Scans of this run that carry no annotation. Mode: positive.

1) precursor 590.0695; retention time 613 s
117.092 (2), 155.079 (3), 174.072 (5), 175.070 (4), 203.092 (8), 209.033 (2), 232.116 (7), 233.116 (2), 249.062 (5), 261.137 (4), 389.258 (5), 423.190 (2), 438.287 (4), 447.299 (6), 505.339 (3), 539.267 (3), 563.374 (4), 590.070 (100)

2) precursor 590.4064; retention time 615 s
117.091 (2), 155.079 (2), 174.073 (6), 175.069 (4), 203.093 (3), 204.091 (2), 209.033 (3), 232.113 (5), 233.112 (6), 249.060 (2), 261.138 (3), 389.253 (5), 423.186 (2), 447.290 (6), 481.237 (2), 505.334 (3), 563.386 (4), 590.403 (100)

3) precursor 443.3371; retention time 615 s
179.071 (2), 259.037 (3), 333.112 (3), 389.170 (4), 441.321 (6), 443.336 (100)

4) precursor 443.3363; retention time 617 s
177.027 (2), 179.067 (4), 259.034 (4), 315.098 (2), 389.168 (5), 441.321 (9), 443.337 (100)

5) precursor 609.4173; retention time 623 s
115.077 (3), 117.092 (4), 174.072 (6), 175.069 (3), 175.094 (2), 175.134 (2), 203.093 (3), 232.115 (3), 249.064 (4), 389.251 (3), 409.268 (3), 447.296 (7), 467.316 (2), 505.335 (3), 561.363 (2), 563.378 (3), 597.324 (2), 609.418 (100)

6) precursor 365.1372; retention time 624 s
363.209 (3), 365.138 (100)

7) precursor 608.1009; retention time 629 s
99.081 (29), 117.093 (29), 174.072 (66), 175.070 (35), 175.133 (33), 203.094 (68), 204.091 (31), 232.115 (100), 249.064 (44), 261.133 (36), 307.104 (34), 380.245 (31), 389.252 (43), 409.270 (39), 447.295 (65), 467.311 (28), 505.339 (30), 563.376 (49)

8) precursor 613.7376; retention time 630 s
174.074 (30), 175.071 (16), 203.094 (28), 232.116 (21), 247.049 (20), 249.063 (31), 307.107 (16), 365.147 (21), 447.299 (20), 481.234 (15), 505.339 (15), 563.379 (21), 597.310 (15), 609.757 (17), 610.083 (55), 610.422 (100), 610.755 (48), 611.089 (17)

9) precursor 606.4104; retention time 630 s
117.091 (52), 155.078 (42), 157.105 (32), 174.073 (91), 175.069 (42), 203.093 (100), 204.089 (33), 232.116 (83), 233.109 (29), 249.065 (31), 313.198 (30), 380.248 (30), 389.254 (52), 409.270 (48), 447.294 (64), 467.310 (34), 505.334 (52), 563.382 (40)

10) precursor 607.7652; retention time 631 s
117.090 (59), 155.078 (42), 174.072 (86), 175.068 (54), 175.134 (43), 203.092 (73), 204.093 (40), 232.115 (95), 249.065 (45), 261.135 (38), 313.200 (52), 351.227 (42), 389.251 (68), 438.288 (65), 447.294 (100), 496.330 (41), 505.335 (71), 563.377 (86)

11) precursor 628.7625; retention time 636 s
115.076 (3), 117.091 (5), 174.070 (9), 203.092 (6), 233.108 (3), 251.061 (3), 313.198 (3), 331.208 (3), 389.254 (8), 447.292 (7), 467.307 (4), 496.329 (4), 505.339 (7), 563.376 (6), 621.420 (6), 625.507 (3), 626.504 (3), 628.765 (100)

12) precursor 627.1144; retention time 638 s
117.092 (13), 174.073 (10), 175.134 (8), 203.093 (7), 261.136 (10), 380.244 (7), 389.252 (14), 409.269 (11), 438.290 (9), 447.296 (14), 467.314 (11), 505.335 (15), 563.381 (10), 621.422 (11), 623.032 (10), 624.036 (100), 625.032 (16), 625.503 (9)

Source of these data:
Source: Homo sapiens
Instrument: maXis
Preparation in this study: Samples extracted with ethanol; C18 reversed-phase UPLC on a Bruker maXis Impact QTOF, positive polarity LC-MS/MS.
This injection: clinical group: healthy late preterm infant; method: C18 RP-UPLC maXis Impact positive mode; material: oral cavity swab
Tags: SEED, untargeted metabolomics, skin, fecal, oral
